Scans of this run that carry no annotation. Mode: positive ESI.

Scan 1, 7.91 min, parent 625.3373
477.991|5
540.007|13
558.018|5
622.029|100
623.031|27

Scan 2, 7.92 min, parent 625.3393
477.989|6
540.005|15
558.017|5
622.029|100
623.032|28

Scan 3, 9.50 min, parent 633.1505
223.065|7
224.064|6
225.054|4
285.008|5
287.004|3
299.061|6
300.060|5
301.062|5
355.070|5
356.071|8
357.068|16
358.074|4
359.027|3
360.029|3
361.030|3
371.105|3
373.097|4
374.085|2
633.150|100

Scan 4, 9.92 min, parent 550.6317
282.278|16
283.283|4
296.258|7
299.304|4
550.628|100

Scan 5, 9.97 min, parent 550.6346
282.282|14
297.262|5
313.283|5
550.628|100

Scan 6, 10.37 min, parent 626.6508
190.902|7
393.970|5
394.971|4
415.969|5
476.992|5
478.001|5
478.994|10
479.992|4
540.007|5
541.006|15
542.015|6
559.018|7
623.034|100
624.034|73
625.042|8

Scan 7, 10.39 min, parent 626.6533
190.897|8
284.816|5
394.971|8
416.975|8
457.008|5
478.992|6
540.010|5
541.004|17
542.010|9
623.031|100
624.033|75
625.041|13

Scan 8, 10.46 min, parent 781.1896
184.073|34
185.074|3
284.820|5
301.060|4
355.078|3
356.068|5
357.064|3
358.072|4
781.187|100

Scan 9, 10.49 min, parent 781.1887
167.056|1
168.058|1
184.073|7
185.078|1
223.061|3
225.059|1
281.050|1
285.014|2
286.009|1
299.061|4
300.061|2
301.056|2
355.070|6
356.072|4
357.069|2
358.065|1
359.028|2
360.035|1
361.033|2
362.027|1
371.106|2
372.105|1
373.094|2
374.089|1
429.094|1
431.087|1
432.084|1
781.189|100

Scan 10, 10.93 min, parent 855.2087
149.049|1
167.054|2
190.899|2
223.065|4
225.051|3
239.092|2
285.009|2
298.081|2
299.062|8
300.063|3
301.060|5
355.071|10
356.069|10
357.067|12
358.068|2
359.025|5
360.024|3
361.021|2
371.099|8
372.100|3
373.094|2
416.040|2
429.091|2
430.087|4
431.091|3
432.086|2
446.122|2
855.206|100

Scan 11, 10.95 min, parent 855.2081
167.056|3
190.896|2
223.065|4
224.071|2
239.093|2
282.052|3
285.008|5
286.013|3
287.008|4
299.060|10
300.065|3
301.063|5
355.070|16
356.071|11
357.071|9
359.030|7
360.028|4
361.029|5
371.104|3
372.100|4
373.102|3
429.095|4
430.089|2
431.088|4
855.209|100

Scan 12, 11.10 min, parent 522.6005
190.900|14
298.346|5
522.598|100

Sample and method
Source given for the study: food metagenome
Instrument: maXis
Sample: method: C18 reverse phase, positive ESI, maXis Impact HD; food source: plant; material: blackberry mulberry; extract: ethanol-water (19:1)
Title: GFOP - Food - Italy - Italy plate2
Accession: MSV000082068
